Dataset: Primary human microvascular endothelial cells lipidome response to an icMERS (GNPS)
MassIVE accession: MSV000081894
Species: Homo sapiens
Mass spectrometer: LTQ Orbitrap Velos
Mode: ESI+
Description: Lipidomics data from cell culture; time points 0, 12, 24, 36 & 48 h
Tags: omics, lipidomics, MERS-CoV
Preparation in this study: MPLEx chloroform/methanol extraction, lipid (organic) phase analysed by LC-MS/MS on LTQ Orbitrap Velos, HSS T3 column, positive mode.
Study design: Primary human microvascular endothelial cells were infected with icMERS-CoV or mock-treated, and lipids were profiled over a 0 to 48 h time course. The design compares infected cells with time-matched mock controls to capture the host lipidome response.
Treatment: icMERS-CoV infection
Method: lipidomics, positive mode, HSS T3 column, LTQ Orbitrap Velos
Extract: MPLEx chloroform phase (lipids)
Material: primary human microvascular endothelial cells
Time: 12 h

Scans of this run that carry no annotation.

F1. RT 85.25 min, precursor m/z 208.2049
208.2050 100%
208.1686 29%
208.2545 1%
207.1928 1%

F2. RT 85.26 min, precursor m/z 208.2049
149.0659 100%
182.1886 59%
180.1794 55%
167.0566 32%
192.1941 13%
191.1403 13%
151.9634 12%
190.0238 8%
120.1176 7%

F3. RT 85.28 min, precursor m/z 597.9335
580.5170 100%
581.4775 80%
537.8431 68%
539.9698 46%
540.5923 41%
538.5104 32%
566.3934 27%
369.8917 20%
556.3020 18%
579.5692 17%
420.4231 16%
511.3220 16%
330.1886 15%
523.3361 15%
319.1244 15%
243.0168 14%
392.1246 13%
575.1929 13%
559.5214 13%
318.2661 12%
438.5236 12%
394.3824 12%

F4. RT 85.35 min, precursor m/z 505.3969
487.5961 100%
497.0979 99%
445.2353 40%
489.4336 31%
193.1864 29%
475.3141 28%
417.2537 27%
421.0510 26%
488.4748 26%
444.1959 26%
447.2773 26%
409.2806 24%
263.2646 23%
369.7791 20%
353.2560 20%
413.2714 19%
448.3259 18%
464.1288 16%
420.3385 16%
429.3869 16%
435.0963 16%
321.3510 16%

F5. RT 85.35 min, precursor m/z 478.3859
419.8511 100%
360.8369 31%
167.9926 24%
304.9031 23%
322.9123 22%
263.9020 8%
418.8583 6%
102.1279 6%
341.2265 4%
460.2357 4%
164.2128 4%
195.7975 4%
232.1199 4%
192.0744 4%

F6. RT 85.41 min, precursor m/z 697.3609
680.2112 100%
323.3217 75%
340.0977 20%
678.9794 14%
311.3000 12%
580.7449 10%
552.5568 7%
638.0292 6%
223.2838 5%
636.5978 5%
609.3767 5%
661.3524 4%
340.8931 4%
689.7857 3%
612.5474 3%
613.4686 3%
467.5321 3%
630.5559 3%
573.5164 3%
662.4789 2%
167.1134 2%
624.6678 2%

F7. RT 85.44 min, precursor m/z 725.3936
351.4131 100%
708.3119 70%
666.3818 65%
608.8112 56%
627.7535 33%
333.3581 27%
365.3340 19%
339.9496 17%
706.9859 12%
717.3656 10%
667.4889 10%
639.4419 9%
364.2511 9%
641.3341 8%
341.2045 8%
429.3804 7%
253.2670 6%
580.6571 5%
696.8469 5%
454.2922 5%
421.5025 5%
577.3744 4%

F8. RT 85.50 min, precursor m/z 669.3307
652.2208 100%
295.2707 67%
340.0051 21%
552.5723 17%
651.1388 14%
277.3386 9%
436.1238 7%
311.2816 4%
283.2041 4%
167.1548 3%
634.4543 2%
584.3276 2%
609.4037 2%
553.2099 2%
151.0424 2%
469.1896 2%
664.8646 2%
655.5764 2%
660.4354 2%
435.5158 2%
496.6664 2%
535.4440 2%

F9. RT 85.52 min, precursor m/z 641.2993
624.3596 100%
267.2137 64%
623.6193 46%
340.0063 25%
524.6136 6%
283.2841 6%
151.1059 5%
249.3162 4%
581.4697 3%
510.6536 3%
453.5108 3%
540.3109 3%
554.5064 2%
615.2886 2%
437.4018 2%
538.2388 2%
251.2475 2%
309.1846 2%
553.2762 2%
394.4383 2%
276.1801 2%
541.5057 2%

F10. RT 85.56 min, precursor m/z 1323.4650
1294.3826 100%
1197.4254 70%
1306.7094 68%
1288.7483 48%
1029.8115 39%
1293.6797 38%
529.6957 38%
1036.8291 35%
849.1356 28%
1274.5627 26%
1048.1177 26%
869.7400 23%
844.1099 22%
251.2589 19%
1286.1354 19%
601.3920 15%
633.6024 13%
352.3854 8%

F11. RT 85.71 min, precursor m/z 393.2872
281.1489 100%
376.3645 96%
150.0663 59%
149.0991 52%
280.3116 48%
375.4508 45%
151.0919 35%
113.1343 25%
263.2034 21%
167.1354 20%
335.2750 14%
279.1724 12%
155.0511 12%
168.1218 10%
115.1527 9%
169.1563 8%
261.2446 7%
333.3340 7%
225.1771 6%
334.2570 6%
262.1895 6%
294.3063 5%

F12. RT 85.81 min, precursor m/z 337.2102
319.3944 100%
277.2023 39%
281.2618 30%
293.3428 20%
320.3660 17%
81.0779 14%
123.0820 11%
179.0459 11%
196.1629 11%
225.1904 11%
299.2479 9%
214.9777 9%
191.2352 7%
137.0843 7%
219.0264 7%
249.1345 6%
139.1520 6%
209.2141 6%
189.1870 6%
135.1718 4%
193.0891 4%
138.1115 3%

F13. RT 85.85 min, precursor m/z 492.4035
474.4024 100%
447.3704 75%
357.1168 53%
475.4141 52%
448.8679 47%
265.3112 31%
363.1787 30%
434.2334 29%
432.4326 28%
458.2977 27%
437.3055 27%
445.2125 25%
406.4767 24%
433.3403 22%
394.4670 21%
418.3413 20%
407.3419 19%
325.2260 18%
227.2766 18%
255.2050 18%
483.9746 16%
323.3057 16%

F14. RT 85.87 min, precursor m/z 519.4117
501.5137 100%
502.5552 75%
459.3725 54%
503.3581 45%
461.3063 30%
500.8331 28%
477.2715 28%
379.3735 26%
462.2290 20%
434.1600 18%
271.2723 18%
511.4352 17%
282.2007 15%
420.2444 15%
285.2320 14%
387.2667 14%
277.3038 13%
255.1492 12%
327.3423 12%
463.5619 12%
226.0995 11%
207.2009 11%

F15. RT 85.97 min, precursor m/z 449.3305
141.1348 100%
291.2304 77%
290.1963 65%
142.1716 56%
308.2705 29%
289.1208 24%
309.2487 23%
431.3351 13%
307.2224 6%
370.2291 4%
433.2223 3%
277.2729 3%
351.2598 3%
239.2641 2%
150.0283 2%
419.4469 2%
407.3377 2%
209.2110 2%
387.2685 2%
140.1447 2%
403.3560 2%
389.3000 2%

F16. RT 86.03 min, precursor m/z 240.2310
222.2758 100%
182.0829 97%
181.1920 97%
100.1315 85%
194.2182 61%
223.2044 49%
180.1718 47%
155.1448 34%
169.1450 20%
179.1144 18%
183.1944 16%
140.0740 15%
224.0655 13%
168.1814 11%
136.1772 10%
205.1512 7%
85.0992 5%
213.0851 5%
143.1692 5%
171.0778 5%
139.1200 5%
195.1472 5%

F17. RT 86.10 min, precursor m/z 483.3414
483.3374 100%
466.2685 6%
465.2720 3%
343.1593 2%
329.3221 2%
423.2568 1%
425.2655 1%
426.3116 1%
451.3310 1%
399.4060 1%
171.1029 1%
446.6960 1%
273.3369 1%
360.4423 1%
279.9337 1%
461.2806 1%
424.4958 1%
378.3796 1%

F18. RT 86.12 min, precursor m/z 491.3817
473.5110 100%
474.5049 38%
435.4012 38%
433.3368 33%
407.2007 32%
323.3577 21%
464.4756 20%
269.3140 19%
215.1497 18%
309.3697 18%
223.1729 14%
431.3642 14%
291.2412 13%
392.4829 13%
463.3952 13%
430.6532 13%
391.4187 11%
483.0434 10%
399.0720 10%
421.4349 9%
456.3743 9%
181.1299 9%

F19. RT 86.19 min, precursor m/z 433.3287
275.0969 100%
289.0725 95%
141.1462 80%
127.0813 60%
85.1063 51%
307.1768 31%
293.2426 30%
99.0932 28%
149.0151 16%
321.0245 10%
415.3742 7%
83.0077 7%
322.9955 4%
319.1652 3%
375.2230 3%
154.0580 3%
287.9313 2%
373.2756 2%
416.3392 2%
377.4163 2%
155.1070 2%
137.0473 1%

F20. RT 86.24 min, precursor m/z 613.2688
596.2377 100%
595.0803 30%
239.2981 30%
340.1167 27%
357.0537 16%
528.2083 7%
356.1162 7%
604.5232 7%
497.4107 7%
555.5642 6%
528.9664 5%
468.4296 5%
358.0949 5%
554.8187 4%
477.7850 4%
352.3385 4%
530.9947 4%
552.4125 4%
537.2827 4%
400.2536 3%
578.6718 3%
499.7390 3%

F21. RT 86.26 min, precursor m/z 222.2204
181.0379 100%
182.0813 70%
205.1769 66%
203.9863 49%
165.1945 46%
162.1850 45%
187.0993 39%
149.0999 33%
153.1930 31%
195.0835 30%
199.0060 28%
136.1130 25%
178.1714 20%
99.1218 15%
143.1892 14%
177.0905 13%
150.0511 7%

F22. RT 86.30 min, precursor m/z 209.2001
191.0609 100%
148.9965 92%
167.0201 64%
100.0411 2%
167.9199 2%

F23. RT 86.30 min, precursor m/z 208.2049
208.2050 100%
100.1116 1%

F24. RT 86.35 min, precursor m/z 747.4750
184.0726 100%
747.4847 24%
185.0766 11%
656.5912 8%
153.8198 8%
689.1536 8%
653.2072 7%
273.7635 7%
126.1027 7%
701.9197 7%
273.8020 7%
139.0865 6%
672.6010 6%
560.2828 6%
385.8217 6%
621.5826 6%
707.8888 6%
96.0216 6%
600.0641 6%
130.9502 6%
276.1244 6%

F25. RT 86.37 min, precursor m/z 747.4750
469.3449 100%
301.2258 20%
606.6781 8%
184.1302 7%
730.7532 5%
729.9086 3%
687.7025 3%
623.5479 2%
546.4907 2%
650.8626 2%
729.1860 2%
649.6827 2%
632.5839 2%
705.4903 1%
547.4180 1%
470.3557 1%
185.0445 1%
739.2750 1%
605.5562 1%
463.4880 1%
704.6621 1%
714.2134 1%

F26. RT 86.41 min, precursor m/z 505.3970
497.1882 100%
447.2965 75%
487.8232 66%
488.4734 64%
421.2037 47%
371.4353 39%
373.2910 37%
464.4099 31%
331.3556 29%
445.3867 28%
489.4618 27%
323.7250 23%
239.1913 22%
369.2000 21%
446.2214 20%
387.1261 19%
404.2970 19%
419.3607 18%
477.8202 18%
430.2774 18%
463.1199 18%
393.4436 17%

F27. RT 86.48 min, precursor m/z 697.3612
323.3864 100%
680.4160 77%
340.0103 26%
679.7916 25%
580.8117 18%
305.3560 17%
678.8441 15%
599.7613 10%
641.5937 6%
639.5999 5%
573.8820 5%
441.3512 4%
623.5157 4%
235.1914 4%
209.2455 3%
566.7913 3%
562.2801 3%
610.7878 3%
551.5185 3%
577.5637 3%
689.0228 2%
426.2968 2%

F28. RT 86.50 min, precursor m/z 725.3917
351.4336 100%
608.7194 84%
708.4569 75%
666.5826 71%
707.7800 45%
364.2254 31%
333.3783 26%
340.0938 25%
627.6092 23%
365.3997 18%
580.7789 11%
649.6453 10%
638.4686 9%
667.5941 9%
362.2960 8%
640.3699 8%
593.6659 8%
706.7090 8%
594.8006 8%
717.2988 6%
648.6754 6%
581.5688 6%

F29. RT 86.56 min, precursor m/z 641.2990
624.3456 100%
267.2812 53%
340.0315 38%
623.6644 27%
622.7737 10%
524.6236 8%
595.4315 6%
567.3958 5%
554.6123 3%
412.6936 3%
625.0139 3%
302.3469 2%
407.4515 2%
539.2153 2%
602.0087 2%
529.6476 2%
496.5904 2%
614.3821 2%
383.0869 2%
395.2091 2%
556.4128 2%
577.4739 2%

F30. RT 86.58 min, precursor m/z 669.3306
652.2574 100%
295.1884 76%
340.0237 30%
552.8836 12%
277.2216 8%
650.8441 8%
435.9756 7%
660.6086 4%
609.5417 4%
312.3111 3%
608.7844 3%
571.8210 3%
432.0188 3%
425.6939 3%
611.5507 2%
633.3899 2%
181.1821 2%
370.2718 2%
626.4542 2%
309.3184 2%
584.2661 2%
581.4348 1%

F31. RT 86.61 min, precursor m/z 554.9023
537.9141 100%
470.3949 22%
536.6217 22%
497.4091 10%
503.8469 5%
494.4414 5%
508.7488 5%
281.2028 5%
309.1037 4%
353.4200 4%
289.2405 4%
518.3685 3%
546.9150 3%
471.0776 3%
419.1273 3%
328.1947 3%
355.3840 3%
463.0768 3%
457.8983 2%
526.9160 2%
391.3165 2%

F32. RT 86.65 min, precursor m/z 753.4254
379.4547 100%
736.4891 70%
735.7200 50%
636.8677 49%
608.6805 43%
392.3760 41%
361.3964 30%
695.6784 26%
694.5850 24%
699.9514 22%
707.7210 21%
340.0639 20%
717.3428 19%
651.2498 19%
732.7938 18%
390.3800 18%
710.4917 16%
364.3009 14%
696.3715 14%
655.6102 13%
507.3089 13%
459.2170 12%

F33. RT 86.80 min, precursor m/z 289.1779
229.1696 100%
106.0352 76%
271.2346 73%
272.1476 50%
230.0176 30%
289.1796 28%
273.0307 26%
232.2511 25%
107.0865 24%
243.0751 18%
88.1103 15%
186.1108 15%
188.9948 15%
228.0321 15%
226.9966 13%
231.2045 11%
119.1099 11%
254.2186 10%
245.1812 9%
204.1317 8%
163.0498 8%
261.7574 8%

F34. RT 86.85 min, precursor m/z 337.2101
235.2215 100%
319.3485 62%
295.1130 61%
253.1616 57%
262.2709 48%
111.1489 47%
252.0465 38%
123.1410 34%
189.1671 32%
263.2166 31%
137.0886 27%
205.1149 26%
222.9485 25%
278.1997 23%
138.9975 20%
231.2567 20%
179.1724 18%
320.1541 18%
225.1395 17%
118.1439 15%
81.0622 15%
165.1427 14%

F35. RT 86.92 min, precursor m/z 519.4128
501.4511 100%
502.3906 64%
431.3625 37%
435.4636 37%
434.2975 20%
459.4064 19%
255.1964 19%
295.2593 18%
462.3534 18%
483.3381 18%
461.3628 17%
503.3923 16%
351.4363 16%
346.0613 15%
443.3636 15%
484.5538 14%
273.2673 14%
437.2555 14%
456.2040 14%
281.2795 14%
460.4832 14%
391.2065 13%

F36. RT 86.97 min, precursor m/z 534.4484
474.8710 100%
415.8575 38%
475.8683 31%
288.9074 29%
296.3254 17%
249.1088 14%
347.9209 13%
371.9302 13%
457.9641 12%
234.0522 12%
167.0094 12%
262.1248 12%
113.1165 11%
296.6997 11%
203.1765 11%
390.3903 11%
184.8694 10%

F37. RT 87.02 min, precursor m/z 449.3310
141.1146 100%
290.1700 94%
291.2958 88%
142.1578 87%
309.3069 40%
289.1966 31%
149.0021 24%
308.2842 22%
431.3958 12%
143.1736 11%
100.0664 10%
432.3546 8%
371.0346 6%
391.3529 6%
389.3817 5%
393.2491 5%
433.2378 5%
369.2348 4%
293.1422 4%
150.0612 4%
151.1229 3%
288.0996 3%

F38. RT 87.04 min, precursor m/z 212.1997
212.2036 100%
141.1414 68%
194.2361 49%
58.0851 26%
154.0850 21%
170.1341 15%
113.1412 6%
179.1771 5%
195.8892 5%
138.0924 4%
101.1134 4%
121.0848 3%
131.0909 3%
169.1642 3%
115.0723 3%
156.0225 3%
189.1281 3%
184.1148 2%
88.1060 2%

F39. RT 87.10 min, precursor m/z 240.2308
180.1322 100%
181.1783 80%
182.0992 75%
223.2376 46%
222.2256 42%
194.0675 33%
166.1892 31%
169.2159 26%
207.2100 23%
206.1737 18%
168.1950 14%
164.1418 14%
199.1427 11%
198.1337 11%
177.0952 10%
205.2245 10%
208.1741 7%
85.0099 4%
165.1699 4%
210.2028 3%
99.0271 3%
212.1902 3%

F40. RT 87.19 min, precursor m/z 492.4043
475.4077 100%
447.3511 100%
270.3380 44%
484.1027 34%
433.9955 27%
175.1968 26%
460.4712 24%
432.3336 22%
433.2052 21%
339.0612 21%
476.3346 20%
462.7514 18%
408.3147 17%
367.3322 17%
449.8062 16%
476.9963 15%
391.3775 15%
386.8628 12%
169.0883 12%
457.5497 12%
344.2350 11%
136.1082 11%

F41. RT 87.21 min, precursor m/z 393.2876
281.1620 100%
376.2786 86%
280.1407 85%
149.0361 59%
150.0004 46%
263.2117 21%
333.3783 16%
113.1149 16%
167.1224 16%
279.2444 14%
168.9910 13%
71.0478 12%
335.2514 11%
135.1102 11%
337.1278 11%
114.1485 9%
183.0441 9%
308.8218 9%
319.3166 7%
290.3173 6%
227.1745 6%
87.0990 6%

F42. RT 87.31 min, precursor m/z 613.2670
596.4429 100%
595.6910 31%
340.1929 10%
356.1966 9%
594.8934 7%
358.0681 6%
529.2828 6%
525.3522 6%
528.1938 5%
553.1369 5%
282.0400 4%
358.9898 4%
526.5121 4%
385.2748 4%
555.4206 4%
593.7033 4%
586.4623 3%
357.1266 3%
465.4128 3%
578.8259 3%
371.2844 3%
539.6769 3%

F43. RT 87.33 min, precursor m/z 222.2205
162.0090 100%
182.0635 87%
181.0437 49%
127.1695 33%
187.0292 21%
123.1631 18%
150.1222 14%
124.1215 13%
146.9988 7%

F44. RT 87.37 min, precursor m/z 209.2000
149.0286 100%
191.0428 89%
167.0670 58%
182.2191 13%
139.1289 11%
189.8554 2%
152.0258 2%

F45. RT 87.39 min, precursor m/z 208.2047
208.2051 100%
100.1116 1%

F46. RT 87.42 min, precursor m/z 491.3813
473.4847 100%
435.3338 76%
433.1235 63%
333.2419 45%
366.7809 38%
379.2874 32%
279.1837 31%
137.1180 29%
483.4487 27%
415.4950 25%
418.3299 22%
224.0952 21%
406.1417 20%
475.3937 20%
267.1861 20%
270.2903 19%
322.1889 19%
294.7285 18%
354.9644 16%
431.4331 16%
207.1157 14%
447.5000 14%

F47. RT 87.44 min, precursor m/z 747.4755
469.3440 100%
301.2004 18%
606.6725 9%
730.0989 4%
184.1246 3%
730.8763 3%
687.5736 3%
661.8770 3%
470.2127 3%
649.6540 2%
728.7202 2%
648.3602 2%
159.1681 2%
739.9088 1%
686.7700 1%
704.4354 1%
720.6329 1%
705.7615 1%
725.1179 1%
429.0869 1%
689.5618 1%
185.1827 1%

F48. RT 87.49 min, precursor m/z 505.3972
497.1182 100%
488.4816 62%
487.3692 61%
445.5461 44%
421.1099 33%
470.2629 27%
461.3265 23%
446.2754 19%
369.0765 17%
344.3414 16%
341.3122 16%
489.4644 16%
448.5304 15%
178.0924 15%
321.1324 15%
193.1975 14%
292.3631 14%
335.9209 13%
203.0432 12%
223.1137 12%
311.2134 12%
393.2833 11%

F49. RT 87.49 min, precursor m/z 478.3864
419.8503 100%
360.8374 34%
304.9023 22%
322.9130 20%
167.9928 18%
102.1273 7%
418.8533 6%
392.1928 4%
151.8629 3%

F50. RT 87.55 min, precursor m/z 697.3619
680.4809 100%
340.0828 44%
679.8384 33%
678.7893 21%
580.7402 13%
312.3575 7%
612.4871 6%
550.6418 6%
610.8696 5%
322.1310 5%
552.8799 5%
583.4434 4%
566.9218 4%
265.2416 4%
637.5223 4%
469.3735 3%
401.3429 3%
225.1982 3%
369.3401 3%
670.7315 3%
666.6043 3%
662.8005 3%

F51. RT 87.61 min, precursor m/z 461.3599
289.1412 100%
141.0597 81%
303.0880 79%
155.1266 61%
99.0956 48%
85.0863 34%
307.2502 34%
321.1655 33%
148.9806 9%
83.1008 7%
443.3120 6%
113.1510 5%
167.1148 4%
461.3575 4%
403.3333 3%
444.4160 2%
303.7776 2%
301.2447 2%
452.9391 2%
387.3150 2%
419.4125 1%

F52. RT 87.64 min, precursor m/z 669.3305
295.2840 100%
652.3403 93%
651.6866 39%
339.9583 27%
552.6748 9%
650.6167 8%
311.3433 6%
569.5695 6%
436.1094 5%
633.6591 4%
607.0670 4%
647.9662 3%
662.0201 3%
613.9385 3%
414.3917 2%
630.7011 2%
221.2187 2%
634.3081 2%
567.5812 2%
395.0521 2%
539.4821 2%
499.0630 2%

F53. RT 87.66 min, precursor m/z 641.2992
624.2642 100%
267.2043 35%
623.2833 15%
340.1106 10%
524.5875 6%
581.7254 6%
556.2521 5%
583.2251 5%
598.0289 4%
409.4132 3%
296.3377 3%
479.7507 2%
559.2894 2%
539.4525 2%
451.9427 2%
554.5225 2%
385.2500 2%
241.0167 1%
614.6525 1%
350.3404 1%
357.2688 1%
352.2885 1%

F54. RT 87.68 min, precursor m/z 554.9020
537.9081 100%
536.8349 40%
470.4128 27%
495.2898 11%
497.3006 8%
518.1682 6%
538.5692 6%
546.4905 5%
423.3589 4%
535.5177 4%
281.2986 4%
253.2586 4%
271.1570 4%
354.3574 4%
418.9933 3%
429.3534 3%
353.3752 3%
285.3501 3%
519.5103 3%
499.7384 3%
356.2630 3%
463.3728 3%

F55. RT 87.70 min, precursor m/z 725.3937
608.7487 100%
351.3570 72%
666.6141 47%
708.4245 47%
707.7399 40%
339.9672 33%
627.7208 23%
706.8890 14%
651.2624 13%
601.7161 11%
717.1476 10%
365.3019 7%
665.6597 7%
361.2875 7%
628.5286 6%
521.5552 6%
364.3781 6%
592.5435 6%
649.9721 6%
594.8333 6%
439.5295 5%
543.5786 5%

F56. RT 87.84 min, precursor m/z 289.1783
271.2826 100%
229.2536 82%
106.1149 79%
107.0875 66%
231.0698 35%
105.0200 26%
246.1321 23%
272.2214 19%
227.1886 16%
258.2077 13%
215.1528 12%
130.1083 7%
225.2532 7%
262.3013 7%
165.1006 6%
261.1002 6%
169.1905 6%
204.1723 5%
191.0959 5%
133.1386 5%
111.0914 5%
233.2631 4%

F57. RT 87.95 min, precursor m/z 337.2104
319.3902 100%
320.2693 90%
179.0257 88%
279.0831 39%
277.3143 33%
295.2229 28%
166.1131 22%
249.1713 21%
224.2864 19%
275.1333 17%
266.2704 16%
293.1148 14%
301.0439 13%
317.2338 9%

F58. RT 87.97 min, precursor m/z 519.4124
501.4720 100%
502.5710 58%
461.2561 37%
462.3901 34%
329.3474 28%
407.2905 28%
296.8602 23%
497.9949 23%
445.1510 23%
385.0686 22%
371.1609 21%
435.1243 20%
401.4130 19%
432.4256 17%
471.3068 17%
476.4767 17%
415.8779 16%
507.6779 16%
146.1104 16%
423.8175 16%
392.1476 15%
281.1801 15%

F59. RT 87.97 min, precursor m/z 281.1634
150.0259 100%
151.0273 90%
149.0226 60%
143.9645 17%
182.0986 15%
241.9884 15%
175.1653 14%
227.1084 14%

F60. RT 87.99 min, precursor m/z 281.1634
207.0860 100%
206.0901 32%
205.0878 20%
151.0033 17%
150.0911 15%
263.1446 11%
149.0142 10%
264.2119 5%
245.2452 3%
221.2214 2%
254.2935 2%
123.1617 2%
224.1945 2%
210.9868 1%
222.1237 1%

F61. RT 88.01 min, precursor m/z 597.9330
580.6774 100%
581.4948 96%
513.2574 58%
579.5781 52%
540.4449 47%
319.1405 29%
538.5123 27%
537.8259 23%
563.5174 21%
342.2493 19%
567.3943 17%
498.4918 16%
393.2786 13%
508.3312 13%
479.4361 13%
411.1773 13%
467.4837 13%
458.2504 12%
511.4934 12%
253.2793 12%
323.3189 11%
583.0010 11%

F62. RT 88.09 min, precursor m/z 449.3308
141.1037 100%
291.2239 91%
290.1858 71%
309.2664 38%
85.0660 37%
289.2163 33%
308.2845 29%
431.3988 14%
432.3568 9%
155.1807 6%
391.1758 5%
149.0945 5%
307.1685 4%
167.0894 4%
363.9808 3%
273.3060 3%
368.2053 3%
123.0957 3%
361.2859 3%
255.8284 3%
150.1074 3%
249.2594 3%

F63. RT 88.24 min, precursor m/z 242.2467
184.1378 100%
182.0172 83%
196.2481 46%
143.0359 41%
183.1173 40%
225.2014 12%
199.0639 10%
156.2013 7%
196.9788 7%
200.0635 6%
224.1140 6%
200.9429 5%
169.0874 5%
124.0895 5%
191.1886 4%
186.9307 4%
149.1635 3%
158.8766 3%
97.9695 2%
70.9713 2%
201.8755 2%
